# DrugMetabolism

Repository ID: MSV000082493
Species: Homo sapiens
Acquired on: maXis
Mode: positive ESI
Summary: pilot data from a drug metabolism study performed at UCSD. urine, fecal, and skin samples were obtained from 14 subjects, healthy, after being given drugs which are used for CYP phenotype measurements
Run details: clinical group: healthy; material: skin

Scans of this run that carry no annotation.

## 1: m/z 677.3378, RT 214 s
• 677.336 = 100
• 675.379 = 19
• 675.316 = 11
• 674.830 = 18
• 674.323 = 19
• 667.349 = 13
• 666.853 = 21
• 666.344 = 33
• 365.135 = 54
• 353.230 = 12
• 352.198 = 9
• 351.217 = 26
• 349.204 = 8
• 337.106 = 36
• 325.163 = 9
• 219.078 = 10
• 206.084 = 12
• 133.082 = 8

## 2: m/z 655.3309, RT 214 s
• 655.322 = 100
• 653.390 = 15
• 653.320 = 21
• 652.303 = 24
• 645.333 = 22
• 644.841 = 29
• 644.334 = 20
• 525.253 = 9
• 413.213 = 10
• 339.113 = 13
• 338.110 = 26
• 337.106 = 45
• 325.162 = 9
• 219.078 = 12
• 206.086 = 27
• 177.110 = 10
• 133.081 = 9
• 89.057 = 15

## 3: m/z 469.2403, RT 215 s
• 469.242 = 100
• 467.306 = 19
• 467.263 = 27
• 467.217 = 17
• 466.254 = 15
• 453.256 = 6
• 451.273 = 8
• 431.287 = 6
• 413.238 = 5
• 387.210 = 6
• 351.139 = 9
• 292.201 = 7
• 271.157 = 6
• 261.110 = 18
• 245.157 = 6
• 213.105 = 6
• 206.065 = 5
• 194.922 = 5

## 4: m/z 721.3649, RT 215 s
• 721.364 = 100
• 719.412 = 29
• 719.347 = 15
• 718.366 = 31
• 710.866 = 19
• 710.370 = 49
• 419.211 = 12
• 377.127 = 12
• 370.215 = 12
• 367.146 = 9
• 364.370 = 9
• 349.197 = 9
• 261.146 = 9
• 259.113 = 12
• 245.136 = 19
• 206.084 = 18
• 195.136 = 13
• 166.087 = 13

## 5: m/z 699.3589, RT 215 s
• 699.353 = 100
• 697.397 = 19
• 697.343 = 21
• 696.393 = 14
• 696.325 = 12
• 689.356 = 18
• 688.862 = 16
• 688.362 = 30
• 685.377 = 10
• 399.107 = 10
• 387.206 = 20
• 353.231 = 14
• 316.168 = 10
• 269.187 = 17
• 219.084 = 11
• 206.088 = 18
• 133.086 = 12
• 89.056 = 10

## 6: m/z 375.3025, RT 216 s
• 375.301 = 100
• 373.251 = 5
• 373.198 = 2
• 372.899 = 3
• 346.140 = 3
• 330.155 = 2
• 328.208 = 2
• 311.106 = 2
• 294.231 = 3
• 293.222 = 14
• 285.030 = 2
• 283.137 = 2
• 205.156 = 2
• 193.131 = 3
• 169.099 = 2
• 149.058 = 9
• 125.096 = 2
• 123.078 = 3

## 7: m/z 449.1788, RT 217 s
• 449.178 = 100
• 447.265 = 9
• 446.268 = 5
• 446.237 = 3
• 430.256 = 4
• 429.246 = 12
• 393.078 = 2
• 351.215 = 2
• 333.095 = 4
• 259.155 = 2
• 245.144 = 2
• 241.241 = 2
• 241.141 = 3
• 240.234 = 3
• 227.127 = 3
• 206.041 = 3
• 189.107 = 2
• 133.063 = 5

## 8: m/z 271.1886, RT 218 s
• 271.188 = 100
• 259.134 = 5
• 259.100 = 5
• 258.136 = 12
• 255.198 = 4
• 255.166 = 11
• 252.158 = 4
• 251.206 = 4
• 249.136 = 8
• 240.231 = 4
• 240.124 = 12
• 225.153 = 4
• 211.122 = 6
• 193.128 = 4
• 170.091 = 4
• 109.093 = 4
• 95.083 = 6
• 82.068 = 5

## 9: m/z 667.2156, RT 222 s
• 665.445 = 44
• 665.402 = 23
• 665.352 = 35
• 665.273 = 16
• 664.364 = 11
• 609.259 = 12
• 535.337 = 11
• 354.102 = 31
• 353.229 = 13
• 353.189 = 20
• 353.099 = 100
• 351.214 = 21
• 338.109 = 11
• 337.195 = 16
• 337.104 = 52
• 335.220 = 12
• 315.112 = 11
• 187.079 = 10

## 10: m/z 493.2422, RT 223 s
• 493.241 = 100
• 491.303 = 31
• 491.262 = 12
• 490.372 = 1
• 490.218 = 1
• 457.288 = 2
• 439.291 = 2
• 395.220 = 1
• 286.192 = 1
• 263.171 = 1
• 191.141 = 3
• 177.110 = 2
• 147.097 = 2
• 133.085 = 3
• 125.093 = 2
• 103.069 = 1
• 89.057 = 3

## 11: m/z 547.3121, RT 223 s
• 545.355 = 19
• 545.280 = 29
• 530.305 = 17
• 529.296 = 59
• 511.292 = 62
• 401.219 = 20
• 387.239 = 24
• 387.197 = 39
• 383.215 = 22
• 373.224 = 21
• 369.227 = 17
• 359.207 = 61
• 355.210 = 21
• 341.195 = 39
• 337.106 = 100
• 245.140 = 30
• 227.126 = 51
• 213.114 = 38

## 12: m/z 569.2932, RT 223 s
• 569.294 = 100
• 567.388 = 5
• 567.317 = 12
• 566.371 = 6
• 566.334 = 4
• 555.177 = 3
• 553.331 = 3
• 437.225 = 3
• 423.191 = 3
• 381.197 = 4
• 353.107 = 3
• 309.177 = 3
• 298.110 = 3
• 251.128 = 3
• 243.128 = 3
• 231.139 = 5
• 227.122 = 4
• 133.080 = 6

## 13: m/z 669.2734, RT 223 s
• 669.272 = 100
• 667.407 = 10
• 667.333 = 17
• 666.397 = 7
• 666.354 = 6
• 610.262 = 11
• 609.249 = 22
• 549.237 = 10
• 489.222 = 7
• 455.199 = 4
• 354.106 = 13
• 353.100 = 60
• 347.190 = 5
• 338.110 = 18
• 337.198 = 5
• 337.105 = 67
• 227.132 = 4
• 133.098 = 4

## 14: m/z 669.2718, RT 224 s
• 669.273 = 100
• 667.370 = 12
• 667.326 = 14
• 666.408 = 3
• 610.251 = 9
• 609.249 = 27
• 549.233 = 7
• 489.226 = 3
• 354.103 = 5
• 353.100 = 47
• 338.108 = 13
• 337.203 = 11
• 337.170 = 5
• 337.107 = 50
• 231.133 = 3
• 227.145 = 4
• 147.100 = 3
• 125.092 = 3

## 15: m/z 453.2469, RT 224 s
• 453.245 = 100
• 451.367 = 3
• 451.268 = 13
• 451.173 = 4
• 450.308 = 3
• 411.038 = 3
• 372.725 = 3
• 335.170 = 2
• 275.124 = 3
• 267.121 = 3
• 261.185 = 3
• 227.152 = 4
• 220.154 = 2
• 195.109 = 3
• 183.097 = 2
• 165.092 = 4
• 153.085 = 4
• 99.042 = 3

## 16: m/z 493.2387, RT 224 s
• 493.242 = 100
• 491.301 = 33
• 491.259 = 22
• 490.788 = 7
• 490.346 = 12
• 490.279 = 8
• 473.262 = 6
• 413.279 = 5
• 305.135 = 8
• 301.109 = 5
• 298.107 = 5
• 295.361 = 4
• 237.072 = 5
• 225.106 = 5
• 221.158 = 5
• 143.103 = 4
• 133.084 = 11
• 103.071 = 6

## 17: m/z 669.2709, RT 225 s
• 669.274 = 100
• 667.392 = 12
• 667.363 = 12
• 667.330 = 12
• 666.320 = 6
• 610.259 = 8
• 609.253 = 16
• 549.238 = 10
• 489.217 = 7
• 369.165 = 5
• 353.101 = 33
• 351.177 = 4
• 338.110 = 10
• 337.105 = 28
• 274.271 = 5
• 227.144 = 8
• 189.111 = 5
• 133.086 = 4

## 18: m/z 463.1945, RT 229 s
• 463.197 = 100
• 461.327 = 8
• 461.250 = 12
• 461.199 = 4
• 460.335 = 7
• 460.272 = 4
• 443.317 = 3
• 418.189 = 3
• 347.103 = 3
• 341.160 = 3
• 321.190 = 3
• 280.262 = 7
• 243.076 = 3
• 205.131 = 3
• 196.065 = 3
• 103.075 = 4
• 101.056 = 3
• 89.056 = 3

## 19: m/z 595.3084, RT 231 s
• 595.310 = 100
• 593.414 = 2
• 593.324 = 14
• 592.416 = 6
• 592.355 = 6
• 592.304 = 4
• 409.220 = 4
• 353.209 = 2
• 352.212 = 2
• 351.216 = 6
• 338.115 = 2
• 337.236 = 2
• 336.152 = 2
• 297.241 = 5
• 262.114 = 2
• 209.075 = 2
• 177.105 = 2
• 133.087 = 3

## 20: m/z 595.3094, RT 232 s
• 595.309 = 100
• 593.343 = 30
• 593.291 = 15
• 592.408 = 11
• 592.307 = 4
• 447.246 = 4
• 409.222 = 6
• 393.237 = 5
• 379.205 = 4
• 351.214 = 13
• 349.197 = 7
• 337.103 = 6
• 269.135 = 7
• 245.134 = 4
• 229.125 = 4
• 227.130 = 5
• 209.109 = 5
• 133.083 = 6

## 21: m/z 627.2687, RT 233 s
• 627.269 = 100
• 625.351 = 30
• 625.318 = 25
• 625.246 = 16
• 625.040 = 10
• 624.346 = 18
• 624.286 = 10
• 624.031 = 66
• 453.177 = 10
• 440.164 = 9
• 439.156 = 13
• 439.096 = 8
• 415.233 = 10
• 351.200 = 8
• 337.101 = 11
• 311.185 = 9
• 227.132 = 15
• 143.106 = 12

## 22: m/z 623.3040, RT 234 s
• 623.305 = 100
• 621.417 = 12
• 621.289 = 4
• 558.017 = 8
• 540.007 = 17
• 477.989 = 9
• 475.990 = 3
• 455.988 = 3
• 435.198 = 6
• 413.977 = 3
• 393.967 = 4
• 351.961 = 3
• 331.955 = 4
• 289.946 = 4
• 245.936 = 3

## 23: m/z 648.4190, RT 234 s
• 646.467 = 5
• 646.388 = 5
• 645.345 = 9
• 623.388 = 6
• 623.347 = 6
• 609.324 = 6
• 463.174 = 5
• 439.233 = 6
• 365.119 = 5
• 338.110 = 20
• 337.105 = 100
• 335.224 = 20
• 307.191 = 6
• 284.154 = 4
• 283.084 = 5
• 227.128 = 11
• 133.085 = 9
• 89.055 = 7

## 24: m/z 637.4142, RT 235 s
• 635.435 = 100
• 635.380 = 29
• 635.270 = 58
• 634.408 = 28
• 634.364 = 14
• 575.236 = 20
• 409.216 = 15
• 365.141 = 11
• 337.108 = 14
• 293.190 = 11
• 267.173 = 11
• 235.153 = 11
• 213.112 = 17
• 191.132 = 19
• 147.100 = 20
• 133.085 = 16
• 103.073 = 15
• 89.056 = 25

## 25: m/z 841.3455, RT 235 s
• 841.348 = 100
• 839.449 = 3
• 839.395 = 2
• 838.537 = 2
• 783.341 = 4
• 782.334 = 10
• 781.330 = 18
• 721.300 = 5
• 662.290 = 2
• 661.277 = 2
• 614.287 = 2
• 613.289 = 3
• 601.255 = 4
• 541.241 = 3
• 512.267 = 2
• 481.226 = 2
• 339.200 = 2
• 221.131 = 2

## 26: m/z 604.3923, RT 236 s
• 601.395 = 20
• 601.342 = 44
• 601.250 = 20
• 584.322 = 33
• 583.315 = 65
• 415.230 = 25
• 414.214 = 26
• 413.215 = 63
• 395.208 = 22
• 363.217 = 20
• 337.093 = 27
• 261.107 = 22
• 227.128 = 100
• 171.102 = 21
• 165.105 = 20
• 147.099 = 26
• 133.084 = 42
• 117.088 = 18

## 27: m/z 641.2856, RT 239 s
• 641.286 = 100
• 639.444 = 7
• 639.395 = 12
• 639.332 = 28
• 638.402 = 9
• 638.324 = 14
• 637.895 = 21
• 637.408 = 10
• 635.229 = 6
• 471.198 = 13
• 454.190 = 7
• 453.180 = 33
• 397.225 = 7
• 337.106 = 8
• 227.126 = 24
• 191.100 = 8
• 131.067 = 6
• 117.087 = 8

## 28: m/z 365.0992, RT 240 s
• 365.103 = 100
• 363.211 = 15
• 363.175 = 33
• 347.265 = 11
• 347.236 = 10
• 324.254 = 8
• 255.063 = 14
• 243.097 = 9
• 241.140 = 20
• 237.046 = 12
• 234.187 = 8
• 223.157 = 9
• 199.002 = 21
• 180.988 = 56
• 163.077 = 9
• 162.978 = 16
• 153.027 = 9
• 138.088 = 10

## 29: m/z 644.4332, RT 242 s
• 641.391 = 7
• 641.337 = 6
• 337.235 = 45
• 337.100 = 8
• 336.223 = 25
• 335.220 = 100
• 333.154 = 11
• 331.154 = 9
• 249.176 = 10
• 227.153 = 8
• 205.139 = 6
• 191.126 = 11
• 177.111 = 13
• 148.987 = 10
• 147.099 = 12
• 133.084 = 38
• 103.073 = 12
• 89.055 = 30

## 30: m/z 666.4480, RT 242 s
• 663.410 = 23
• 663.339 = 15
• 355.136 = 20
• 354.138 = 36
• 353.136 = 96
• 337.225 = 15
• 335.223 = 24
• 293.205 = 14
• 249.172 = 20
• 235.148 = 37
• 205.143 = 24
• 191.128 = 49
• 177.110 = 14
• 147.102 = 38
• 140.095 = 17
• 133.084 = 100
• 103.072 = 24
• 89.056 = 49

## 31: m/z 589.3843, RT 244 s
• 589.388 = 42
• 587.315 = 37
• 586.346 = 34
• 571.355 = 32
• 227.126 = 38
• 209.128 = 47
• 194.122 = 29
• 191.126 = 32
• 187.108 = 30
• 180.105 = 44
• 177.110 = 43
• 171.101 = 28
• 161.118 = 34
• 147.100 = 100
• 133.084 = 81
• 117.090 = 28
• 103.071 = 62
• 89.054 = 86

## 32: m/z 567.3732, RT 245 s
• 565.376 = 39
• 565.333 = 33
• 564.350 = 24
• 317.184 = 19
• 267.170 = 20
• 249.171 = 25
• 209.122 = 31
• 205.143 = 24
• 191.124 = 45
• 187.114 = 39
• 179.112 = 28
• 177.106 = 23
• 158.093 = 21
• 147.099 = 28
• 133.086 = 100
• 103.071 = 31
• 89.055 = 68
• 87.040 = 25

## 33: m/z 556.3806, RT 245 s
• 554.346 = 15
• 553.853 = 15
• 553.408 = 14
• 553.335 = 30
• 293.206 = 14
• 235.155 = 25
• 227.128 = 25
• 205.145 = 30
• 199.140 = 15
• 191.125 = 17
• 176.121 = 25
• 173.096 = 14
• 161.119 = 33
• 147.096 = 43
• 145.085 = 16
• 133.084 = 52
• 103.071 = 100
• 89.057 = 76

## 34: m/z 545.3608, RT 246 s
• 543.323 = 100
• 543.002 = 44
• 542.833 = 38
• 542.662 = 73
• 542.327 = 52
• 337.108 = 94
• 335.221 = 64
• 239.154 = 46
• 238.146 = 45
• 191.127 = 50
• 187.113 = 42
• 177.112 = 47
• 165.098 = 71
• 158.087 = 62
• 147.102 = 88
• 133.086 = 70
• 103.071 = 90
• 89.055 = 87

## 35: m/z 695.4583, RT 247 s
• 693.450 = 25
• 693.408 = 30
• 693.345 = 29
• 692.991 = 17
• 381.132 = 100
• 379.117 = 28
• 351.227 = 19
• 249.166 = 19
• 227.158 = 29
• 191.125 = 25
• 177.113 = 33
• 161.113 = 19
• 147.101 = 50
• 143.093 = 23
• 133.087 = 58
• 103.073 = 62
• 89.056 = 42
• 87.041 = 18

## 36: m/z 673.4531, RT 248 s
• 670.944 = 27
• 670.400 = 26
• 657.475 = 41
• 542.311 = 28
• 233.168 = 36
• 227.126 = 31
• 206.138 = 28
• 205.142 = 55
• 191.127 = 34
• 175.132 = 40
• 161.116 = 32
• 147.100 = 37
• 133.083 = 77
• 133.063 = 31
• 117.087 = 65
• 115.071 = 32
• 103.075 = 33
• 89.056 = 100

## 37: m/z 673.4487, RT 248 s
• 671.384 = 28
• 670.923 = 32
• 657.471 = 29
• 365.237 = 28
• 359.185 = 34
• 355.164 = 28
• 337.106 = 45
• 205.145 = 35
• 192.132 = 27
• 175.132 = 41
• 161.114 = 46
• 147.097 = 72
• 133.082 = 100
• 131.067 = 55
• 117.088 = 96
• 103.073 = 45
• 101.056 = 27
• 89.056 = 83

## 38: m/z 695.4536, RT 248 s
• 693.412 = 60
• 693.358 = 33
• 692.966 = 26
• 692.422 = 33
• 383.241 = 53
• 381.128 = 63
• 379.116 = 72
• 337.103 = 100
• 249.170 = 26
• 205.143 = 33
• 191.127 = 65
• 177.112 = 40
• 158.090 = 34
• 147.101 = 36
• 133.083 = 100
• 117.092 = 21
• 103.071 = 24
• 89.055 = 63

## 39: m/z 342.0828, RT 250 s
• 342.084 = 23
• 340.258 = 6
• 340.115 = 10
• 285.030 = 8
• 284.028 = 13
• 283.027 = 100
• 281.034 = 5
• 267.019 = 5
• 265.015 = 24
• 238.999 = 23
• 220.989 = 6
• 212.988 = 7
• 182.971 = 8
• 163.074 = 13
• 150.063 = 14
• 149.058 = 98
• 106.033 = 12
• 105.030 = 86

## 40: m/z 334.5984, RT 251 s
• 285.066 = 9
• 267.054 = 8
• 215.020 = 6
• 197.010 = 10
• 179.000 = 8
• 160.990 = 4
• 150.061 = 36
• 149.058 = 100
• 105.030 = 28

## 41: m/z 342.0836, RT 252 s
• 342.087 = 5
• 340.258 = 8
• 340.109 = 12
• 285.027 = 13
• 284.028 = 7
• 283.027 = 83
• 281.030 = 10
• 265.015 = 20
• 238.998 = 9
• 212.986 = 5
• 200.986 = 8
• 196.954 = 9
• 194.972 = 8
• 163.075 = 25
• 150.060 = 8
• 149.057 = 100
• 106.032 = 6
• 105.030 = 90

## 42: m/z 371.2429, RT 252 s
• 371.242 = 100
• 369.435 = 3
• 369.382 = 6
• 369.259 = 3
• 353.237 = 3
• 342.198 = 2
• 335.261 = 2
• 324.327 = 2
• 320.116 = 2
• 277.185 = 2
• 245.134 = 2
• 227.130 = 4
• 189.112 = 11
• 171.100 = 11
• 149.057 = 18
• 127.109 = 6
• 125.093 = 12
• 97.096 = 2

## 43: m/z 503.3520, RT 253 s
• 503.352 = 43
• 501.337 = 9
• 501.301 = 7
• 337.131 = 7
• 334.097 = 7
• 321.298 = 22
• 320.295 = 100
• 193.085 = 23
• 150.062 = 11
• 149.059 = 61

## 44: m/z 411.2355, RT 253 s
• 411.236 = 100
• 409.207 = 6
• 406.912 = 4
• 393.292 = 4
• 393.242 = 3
• 392.356 = 3
• 377.278 = 5
• 359.270 = 6
• 345.716 = 4
• 277.205 = 4
• 247.051 = 3
• 207.180 = 3
• 201.145 = 4
• 189.162 = 3
• 149.061 = 5
• 147.076 = 4
• 131.079 = 4
• 109.101 = 4

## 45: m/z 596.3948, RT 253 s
• 593.699 = 28
• 593.354 = 60
• 413.237 = 25
• 337.104 = 100
• 285.024 = 23
• 267.170 = 23
• 216.134 = 29
• 209.127 = 42
• 180.099 = 21
• 177.107 = 19
• 165.098 = 25
• 158.087 = 20
• 147.097 = 19
• 133.082 = 34
• 131.104 = 21
• 131.069 = 17
• 103.076 = 35
• 89.056 = 37

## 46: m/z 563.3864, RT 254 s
• 561.343 = 86
• 560.341 = 30
• 385.213 = 16
• 293.108 = 28
• 251.118 = 15
• 246.144 = 15
• 235.153 = 21
• 209.120 = 16
• 205.144 = 24
• 177.112 = 28
• 173.091 = 20
• 161.110 = 17
• 149.055 = 60
• 147.099 = 55
• 133.085 = 80
• 103.073 = 66
• 89.055 = 100
• 87.076 = 14

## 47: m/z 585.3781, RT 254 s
• 585.372 = 100
• 583.357 = 5
• 583.315 = 5
• 582.872 = 4
• 582.378 = 6
• 337.102 = 4
• 281.248 = 5
• 271.079 = 5
• 268.162 = 4
• 194.123 = 5
• 191.127 = 4
• 177.109 = 4
• 161.116 = 4
• 147.101 = 7
• 133.082 = 8
• 103.071 = 10
• 101.054 = 4
• 89.053 = 4

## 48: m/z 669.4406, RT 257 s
• 667.450 = 6
• 667.337 = 8
• 667.311 = 7
• 666.393 = 6
• 355.170 = 17
• 353.229 = 7
• 353.160 = 6
• 353.089 = 9
• 338.107 = 26
• 337.235 = 15
• 337.107 = 100
• 260.161 = 6
• 191.127 = 5
• 187.110 = 5
• 147.098 = 14
• 133.087 = 12
• 103.072 = 6
• 89.055 = 15

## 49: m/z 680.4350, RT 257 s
• 680.433 = 100
• 678.452 = 7
• 678.375 = 6
• 677.418 = 8
• 677.351 = 10
• 369.171 = 5
• 366.142 = 11
• 365.233 = 8
• 365.137 = 82
• 338.108 = 5
• 337.231 = 5
• 337.105 = 32
• 205.143 = 6
• 191.125 = 5
• 177.110 = 5
• 147.098 = 14
• 133.084 = 12
• 89.055 = 9

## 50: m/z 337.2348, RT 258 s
• 337.235 = 100
• 335.215 = 15

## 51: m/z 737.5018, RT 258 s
• 737.502 = 100
• 735.398 = 1

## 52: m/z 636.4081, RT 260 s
• 636.407 = 100
• 634.306 = 5
• 633.923 = 7
• 633.391 = 15
• 633.346 = 9
• 633.057 = 4
• 337.101 = 7
• 253.151 = 4
• 205.138 = 5
• 191.126 = 8
• 172.104 = 4
• 165.102 = 5
• 161.119 = 4
• 147.102 = 8
• 133.084 = 9
• 117.089 = 4
• 103.072 = 6
• 89.055 = 16

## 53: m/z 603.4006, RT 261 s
• 601.382 = 47
• 600.861 = 30
• 365.136 = 30
• 337.110 = 100
• 333.204 = 27
• 291.188 = 24
• 267.164 = 28
• 227.127 = 21
• 219.158 = 26
• 205.142 = 34
• 194.122 = 27
• 172.105 = 53
• 161.112 = 23
• 147.099 = 55
• 133.084 = 85
• 103.073 = 49
• 89.055 = 69
• 81.029 = 37

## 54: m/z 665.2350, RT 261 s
• 663.439 = 5
• 662.079 = 5
• 661.747 = 7
• 352.124 = 17
• 351.121 = 100
• 338.110 = 14
• 337.103 = 65

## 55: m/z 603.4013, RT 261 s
• 601.374 = 59
• 601.028 = 41
• 425.333 = 32
• 351.147 = 30
• 337.102 = 46
• 291.198 = 39
• 267.168 = 47
• 261.107 = 29
• 216.134 = 33
• 191.126 = 75
• 187.114 = 39
• 175.135 = 29
• 165.100 = 30
• 147.099 = 89
• 133.084 = 84
• 117.089 = 27
• 103.072 = 100
• 89.053 = 85

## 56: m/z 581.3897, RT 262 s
• 579.349 = 58
• 578.860 = 48
• 578.689 = 24
• 337.100 = 29
• 252.162 = 25
• 249.167 = 21
• 238.149 = 23
• 219.160 = 22
• 205.141 = 28
• 191.125 = 28
• 180.103 = 22
• 177.111 = 37
• 149.055 = 25
• 147.098 = 54
• 133.084 = 68
• 117.088 = 22
• 103.073 = 30
• 89.055 = 100

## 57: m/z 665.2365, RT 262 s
• 663.425 = 22
• 663.356 = 12
• 663.247 = 6
• 662.436 = 5
• 662.076 = 6
• 661.727 = 6
• 493.300 = 5
• 391.218 = 4
• 357.157 = 5
• 353.130 = 5
• 352.123 = 10
• 351.120 = 98
• 338.107 = 11
• 337.237 = 8
• 337.107 = 100
• 335.223 = 6
• 234.160 = 4
• 177.113 = 7

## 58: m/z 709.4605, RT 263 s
• 709.451 = 100
• 707.468 = 10
• 707.390 = 9
• 707.357 = 11
• 706.968 = 9
• 706.433 = 7
• 706.102 = 5
• 501.236 = 5
• 395.241 = 6
• 365.151 = 5
• 191.129 = 10
• 161.116 = 9
• 147.101 = 20
• 134.089 = 5
• 133.082 = 12
• 115.073 = 6
• 103.072 = 6
• 89.055 = 11

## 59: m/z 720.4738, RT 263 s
• 718.435 = 100
• 717.933 = 54
• 717.432 = 55
• 717.366 = 48
• 337.106 = 39
• 249.174 = 40
• 231.137 = 51
• 197.127 = 37
• 194.118 = 42
• 191.126 = 52
• 180.106 = 52
• 177.112 = 47
• 165.097 = 42
• 147.099 = 67
• 133.082 = 78
• 115.068 = 44
• 103.073 = 69
• 89.056 = 97

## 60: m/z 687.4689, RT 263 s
• 685.433 = 43
• 685.394 = 42
• 345.176 = 46
• 337.105 = 26
• 242.816 = 24
• 235.151 = 32
• 227.158 = 24
• 205.144 = 54
• 202.112 = 22
• 191.128 = 64
• 183.130 = 27
• 177.111 = 43
• 175.128 = 25
• 147.100 = 68
• 133.083 = 80
• 117.088 = 44
• 103.072 = 100
• 89.055 = 85

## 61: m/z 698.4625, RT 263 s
• 696.775 = 27
• 696.438 = 67
• 695.932 = 20
• 695.769 = 45
• 695.425 = 100
• 337.106 = 18
• 227.124 = 22
• 205.142 = 33
• 194.113 = 23
• 191.128 = 43
• 180.105 = 20
• 177.110 = 36
• 165.094 = 25
• 147.100 = 51
• 131.106 = 20
• 117.090 = 36
• 103.071 = 71
• 89.056 = 66

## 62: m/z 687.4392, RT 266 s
• 687.442 = 100
• 685.432 = 15
• 685.371 = 7
• 684.967 = 8
• 684.381 = 8
• 337.110 = 10
• 252.150 = 5
• 227.127 = 5
• 205.144 = 6
• 191.126 = 13
• 177.109 = 12
• 158.091 = 6
• 147.100 = 9
• 133.085 = 13
• 131.107 = 5
• 129.089 = 6
• 117.089 = 12
• 89.057 = 16

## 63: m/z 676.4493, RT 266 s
• 674.415 = 31
• 673.903 = 16
• 673.433 = 15
• 673.401 = 13
• 366.142 = 37
• 365.136 = 100
• 361.230 = 14
• 338.111 = 15
• 337.105 = 70
• 260.162 = 20
• 209.128 = 14
• 161.114 = 19
• 151.083 = 16
• 147.101 = 18
• 133.084 = 26
• 117.088 = 18
• 103.072 = 32
• 89.056 = 27

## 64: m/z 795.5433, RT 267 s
• 795.543 = 100

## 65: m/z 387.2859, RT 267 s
• 385.297 = 4
• 385.229 = 9
• 339.215 = 4
• 295.179 = 4
• 233.176 = 8
• 204.168 = 5
• 175.131 = 21
• 166.128 = 6
• 166.106 = 4
• 157.117 = 18
• 157.013 = 8
• 139.003 = 7
• 137.104 = 35
• 133.080 = 5
• 117.088 = 25
• 108.083 = 100
• 99.079 = 7
• 87.040 = 14

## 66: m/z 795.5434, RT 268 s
• 795.543 = 100

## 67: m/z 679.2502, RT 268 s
• 676.906 = 4
• 676.404 = 6
• 366.139 = 18
• 365.136 = 68
• 338.110 = 27
• 337.105 = 100

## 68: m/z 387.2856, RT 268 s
• 385.306 = 6
• 269.137 = 6
• 251.187 = 5
• 233.175 = 6
• 213.077 = 6
• 175.132 = 30
• 166.127 = 12
• 157.119 = 7
• 146.108 = 7
• 138.999 = 8
• 137.105 = 54
• 117.089 = 19
• 115.073 = 7
• 108.083 = 100
• 101.092 = 5
• 99.077 = 17
• 87.040 = 23
• 79.061 = 9

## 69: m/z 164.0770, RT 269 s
• 164.079 = 45
• 106.034 = 8
• 105.030 = 100

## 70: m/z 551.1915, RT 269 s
• 548.387 = 4
• 341.107 = 6
• 194.089 = 5
• 193.085 = 37
• 150.061 = 13
• 149.057 = 100
• 105.029 = 8

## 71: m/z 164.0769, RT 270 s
• 164.077 = 96
• 145.111 = 5
• 123.044 = 7
• 106.034 = 12
• 105.030 = 100

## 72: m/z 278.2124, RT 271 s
• 278.212 = 100
• 263.237 = 11
• 197.136 = 10
• 196.139 = 10
• 193.167 = 5
• 193.101 = 4
• 181.046 = 4
• 179.146 = 6
• 178.119 = 7
• 171.116 = 4
• 157.099 = 4
• 153.092 = 6
• 149.131 = 6
• 133.102 = 5
• 119.095 = 5
• 107.083 = 6
• 99.078 = 8
• 84.082 = 4

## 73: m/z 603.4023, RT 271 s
• 603.406 = 67
• 601.385 = 15
• 600.376 = 22
• 599.884 = 14
• 426.345 = 36
• 425.343 = 100
• 365.140 = 11
• 267.182 = 9
• 222.146 = 9
• 201.131 = 12
• 177.114 = 22
• 147.097 = 13
• 133.083 = 34
• 131.105 = 13
• 129.089 = 9
• 103.072 = 14
• 89.056 = 41
• 87.078 = 13

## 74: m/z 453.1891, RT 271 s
• 453.188 = 100
• 451.285 = 4
• 435.312 = 4
• 432.316 = 4
• 417.292 = 5
• 411.165 = 4
• 393.163 = 11
• 375.151 = 9
• 305.223 = 3
• 295.068 = 4
• 273.223 = 4
• 268.265 = 4
• 237.128 = 5
• 208.177 = 3
• 165.139 = 3
• 155.093 = 4
• 147.095 = 6
• 89.056 = 10
